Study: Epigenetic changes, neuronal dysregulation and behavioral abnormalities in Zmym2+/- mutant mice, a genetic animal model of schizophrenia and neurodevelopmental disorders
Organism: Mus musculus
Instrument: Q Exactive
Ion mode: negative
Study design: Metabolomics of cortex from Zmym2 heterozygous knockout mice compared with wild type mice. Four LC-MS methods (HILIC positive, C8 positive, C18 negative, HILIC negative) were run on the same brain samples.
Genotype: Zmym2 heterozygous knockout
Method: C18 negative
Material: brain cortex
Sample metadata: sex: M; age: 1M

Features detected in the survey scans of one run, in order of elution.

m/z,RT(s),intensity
257.065,37,4.7e5
684.905,37,3.0e5
325.053,37,2.8e5
468.896,37,1.1e6
384.935,37,5.1e5
464.969,37,4.2e5
516.982,37,4.2e5
536.883,37,3.9e5
477.001,37,3.8e5
600.943,37,3.4e5
544.988,37,3.0e5
492.975,37,2.8e5
552.857,38,1.5e6
145.949,38,8.9e5
704.806,38,6.4e5
620.844,38,5.9e5
381.859,38,3.2e5
584.969,38,2.9e5
634.860,38,2.9e5
316.947,38,2.6e6
720.780,38,1.6e6
804.742,38,1.2e6
381.008,38,4.4e5
802.782,38,3.4e5
616.917,38,3.2e5
485.873,38,3.2e5
628.949,38,2.9e5
560.962,38,2.9e5
636.818,38,1.6e6
788.768,38,7.0e5
486.868,38,5.2e5
482.911,38,4.8e5
498.885,38,1.4e6
414.924,38,7.6e5
333.925,38,4.5e5
109.004,38,3.2e5
718.822,38,3.0e5
400.908,39,2.3e6
750.769,39,1.2e6
650.834,39,7.8e5
